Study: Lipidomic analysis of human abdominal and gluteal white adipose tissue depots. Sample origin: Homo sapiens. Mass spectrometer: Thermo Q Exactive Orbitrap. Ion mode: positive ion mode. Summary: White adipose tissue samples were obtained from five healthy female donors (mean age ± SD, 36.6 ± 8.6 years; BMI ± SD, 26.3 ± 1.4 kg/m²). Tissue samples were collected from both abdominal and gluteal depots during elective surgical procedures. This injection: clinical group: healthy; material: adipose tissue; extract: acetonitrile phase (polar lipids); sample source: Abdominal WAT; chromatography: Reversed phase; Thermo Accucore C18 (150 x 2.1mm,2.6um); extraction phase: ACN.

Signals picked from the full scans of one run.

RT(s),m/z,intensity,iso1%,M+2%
1868,329.1598,5.4e4,-,-
1870,674.4127,1.6e5,-,-
1870,255.2324,1.4e5,-,-
1870,299.1474,7.5e4,-,-
1870,593.5999,6.3e4,-,-
1870,504.3212,6.0e4,-,-
1873,614.8200,3.5e5,-,-
1873,411.1731,1.4e5,-,-
1873,469.3941,1.0e5,-,-
1873,337.2355,1.0e5,-,-
1873,287.2223,1.0e5,-,-
1873,371.8855,6.7e4,-,-
1873,684.4909,6.4e4,-,-
1876,313.3664,1.7e5,-,-
1876,383.3166,6.4e4,-,-
1876,409.2574,5.4e4,-,-
1878,263.0821,8.5e4,-,-
1878,701.2562,6.5e4,-,-
1884,687.2034,6.8e4,-,-
1884,341.2328,6.8e4,-,-
1884,363.1720,6.0e4,-,-
1884,270.3161,5.8e4,-,-
1884,303.2901,5.8e4,-,-
1886,293.1965,1.4e5,-,-
1886,779.8114,6.4e4,-,-
1889,573.8515,2.3e5,-,-
1889,672.7789,9.6e4,-,-
1889,288.9559,9.5e4,-,-
1889,835.7723,6.4e4,-,-
1889,558.5107,5.3e4,-,-
1892,553.4608,1.6e5,-,-
1892,333.3006,1.0e5,-,-
1892,288.2539,8.9e4,-,-
1892,335.2566,7.3e4,-,-
1892,311.1275,5.9e4,-,-
1892,352.2468,5.9e4,-,-
1892,481.2851,5.5e4,-,-
1892,761.2233,4.7e4,-,-
1894,261.0774,1.8e5,-,-
1894,330.0091,1.4e5,-,-
1894,352.9846,8.6e4,-,-
1894,546.9159,6.6e4,-,-
1894,325.2004,6.0e4,-,-
1894,670.5638,5.4e4,-,-
1897,425.2159,3.0e5,-,-
1897,252.1893,1.2e5,-,-
1897,319.2849,1.1e5,-,-
1897,570.4381,9.1e4,-,-
1897,601.4726,6.9e4,-,-
1897,832.2427,6.2e4,-,-
1897,502.4110,5.6e4,-,-
1897,559.5185,5.2e4,-,-
1897,473.3252,5.1e4,-,-
1900,470.3338,8.4e4,-,-
1900,633.8080,5.2e4,-,-
1905,348.9909,2.1e5,-,-
1905,456.3182,5.4e4,-,-
1907,422.8827,5.3e5,-,-
1907,391.1080,1.8e5,-,-
1907,644.4957,1.3e5,-,-
1907,267.1580,8.6e4,-,-
1907,271.1158,7.9e4,-,-
1907,711.8240,6.5e4,-,-
1907,367.2467,6.1e4,-,-
1907,544.8925,5.9e4,-,-
1910,684.8046,1.9e5,-,-
1910,518.8846,8.6e4,-,-
1910,810.7524,7.5e4,-,-
1910,305.1730,6.9e4,-,-
1910,351.2526,6.0e4,-,-
1913,546.8326,4.0e5,-,-
1913,252.0507,9.5e4,-,-
1913,659.5146,6.5e4,-,-
1915,415.2736,3.2e5,-,-
1915,750.7950,2.4e5,-,-
1915,450.8967,9.2e4,-,-
1915,1022.7447,8.1e4,-,-
1915,396.9251,5.8e4,-,-
1918,548.8296,2.7e5,-,-
1918,425.3662,1.2e5,-,-
1918,335.2212,8.3e4,-,-
1918,371.8854,6.1e4,-,-
1921,328.0821,2.4e5,-,-
1921,363.3112,1.0e5,-,-
1921,257.1001,8.8e4,-,-
1921,852.8005,7.5e4,-,-
1921,698.5944,6.7e4,-,-
1921,586.8717,6.7e4,-,-
1921,660.2923,6.5e4,-,-
1921,313.1629,5.9e4,-,-
1921,325.2002,5.6e4,-,-
1923,505.8643,2.7e5,-,-
1923,396.3679,2.1e5,-,-
1923,256.2641,1.7e5,-,-
1923,344.8664,1.6e5,-,-
1923,888.7673,1.1e5,-,-
1923,956.7555,7.6e4,-,-
1923,409.3730,5.3e4,-,-
1926,342.8694,2.4e5,-,-
1926,1049.7628,6.8e4,-,-
